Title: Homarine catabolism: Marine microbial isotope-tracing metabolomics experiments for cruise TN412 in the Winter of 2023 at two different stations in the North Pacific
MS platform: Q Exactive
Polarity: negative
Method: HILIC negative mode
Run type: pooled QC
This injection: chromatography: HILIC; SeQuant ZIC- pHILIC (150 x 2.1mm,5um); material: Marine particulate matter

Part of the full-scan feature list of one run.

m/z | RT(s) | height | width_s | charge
151.062 | 315 | 6.6e4 | 24 | -
824.726 | 315 | 6.5e4 | 62 | -
215.010 | 315 | 5.0e4 | 33 | -
61.017 | 316 | 3.4e5 | 8 | -
212.236 | 316 | 4.3e4 | 16 | -
114.935 | 317 | 6.5e4 | 151 | -
130.040 | 318 | 4.5e5 | 34 | -
93.000 | 318 | 2.8e5 | 13 | -
175.062 | 318 | 2.3e5 | 50 | -
188.057 | 318 | 7.0e4 | 49 | -
134.059 | 318 | 6.1e4 | 25 | -
137.046 | 318 | 5.6e4 | 12 | -
665.779 | 318 | 5.4e4 | 23 | -
193.073 | 318 | 4.9e4 | 18 | -
61.017 | 319 | 1.7e5 | 5 | -
133.059 | 319 | 8.1e4 | 8 | -
110.043 | 319 | 7.6e4 | 13 | -
147.030 | 319 | 6.4e4 | 15 | -
243.100 | 319 | 6.0e4 | 8 | -
178.026 | 319 | 5.7e4 | 18 | -
94.004 | 319 | 5.2e4 | 16 | -
303.903 | 321 | 5.9e4 | 58 | -
718.762 | 321 | 4.3e4 | 29 | -
147.056 | 321 | 4.2e4 | 8 | -
61.001 | 322 | 2.5e5 | 12 | -
389.871 | 322 | 5.3e4 | 26 | -
74.990 | 322 | 4.8e4 | 26 | -
135.944 | 323 | 2.5e5 | 93 | -
515.832 | 323 | 6.3e4 | 16 | -
548.818 | 323 | 4.5e4 | 6 | -
184.007 | 323 | 4.4e4 | 31 | -
473.283 | 325 | 6.3e4 | 21 | -
632.793 | 325 | 5.7e4 | 13 | -
495.835 | 325 | 5.2e4 | 29 | -
196.062 | 326 | 5.1e4 | 19 | -
76.987 | 327 | 1.5e5 | 5 | -
207.066 | 327 | 6.5e4 | 17 | -
61.027 | 328 | 7.9e4 | 26 | -
272.922 | 328 | 4.7e4 | 12 | -
95.979 | 329 | 1.5e5 | 142 | -
239.105 | 331 | 6.2e4 | 28 | -
151.062 | 331 | 5.6e4 | 11 | -
112.039 | 331 | 4.8e4 | 13 | -
123.019 | 333 | 5.7e4 | 31 | -
139.050 | 333 | 5.4e4 | 9 | -
85.040 | 333 | 5.3e4 | 29 | -
176.082 | 333 | 5.0e4 | 13 | -
176.057 | 333 | 4.8e4 | 16 | -
179.057 | 333 | 4.6e4 | 6 | -
141.001 | 334 | 1.1e5 | 253 | -
169.051 | 335 | 5.7e4 | 12 | -
61.001 | 338 | 2.6e5 | 5 | -
146.046 | 338 | 5.3e4 | 9 | -
238.128 | 338 | 4.6e4 | 18 | -
151.050 | 338 | 4.4e4 | 11 | -
171.138 | 340 | 4.8e4 | 49 | -
122.035 | 341 | 3.6e5 | 13 | -
148.062 | 341 | 1.2e5 | 12 | -
185.083 | 341 | 1.1e5 | 14 | -
98.035 | 341 | 1.1e5 | 12 | -
127.050 | 341 | 1.0e5 | 15 | -
104.024 | 341 | 1.0e5 | 6 | -
184.062 | 341 | 9.9e4 | 14 | -
134.046 | 341 | 9.1e4 | 5 | -
94.004 | 341 | 8.8e4 | 6 | -
84.027 | 341 | 8.7e4 | 21 | -
94.040 | 341 | 8.3e4 | 19 | -
137.046 | 341 | 7.9e4 | 6 | -
164.046 | 341 | 7.4e4 | 18 | -
188.094 | 341 | 7.4e4 | 8 | -
203.093 | 341 | 6.9e4 | 9 | -
149.082 | 341 | 6.9e4 | 17 | -
135.030 | 341 | 6.7e4 | 20 | -
125.071 | 341 | 6.5e4 | 5 | -
138.030 | 341 | 5.9e4 | 12 | -
243.100 | 341 | 5.7e4 | 12 | -
148.112 | 342 | 6.4e4 | 22 | -
377.983 | 342 | 4.5e4 | 18 | -
76.987 | 343 | 2.0e5 | 8 | -
214.080 | 343 | 1.8e5 | 141 | -
61.978 | 344 | 8.3e4 | 5 | -
61.027 | 347 | 8.2e4 | 27 | -
273.917 | 347 | 7.0e4 | 12 | -
211.912 | 347 | 6.0e4 | 6 | -
199.170 | 347 | 5.7e4 | 25 | -
337.906 | 347 | 5.6e4 | 25 | -
134.046 | 347 | 5.4e4 | 11 | -
212.876 | 347 | 4.5e4 | 8 | -
61.017 | 348 | 3.0e5 | 5 | -
62.984 | 348 | 2.1e5 | 14 | -
313.910 | 348 | 8.5e4 | 14 | -
212.017 | 348 | 5.0e4 | 157 | -
473.283 | 348 | 4.6e4 | 9 | -
115.075 | 349 | 1.4e5 | 23 | -
61.002 | 349 | 1.3e5 | 8 | -
61.978 | 349 | 7.9e4 | 16 | -
215.010 | 349 | 5.7e4 | 30 | -
379.881 | 349 | 7.0e4 | 11 | -
212.132 | 351 | 5.3e4 | 181 | -
61.001 | 352 | 4.0e5 | 202 | -
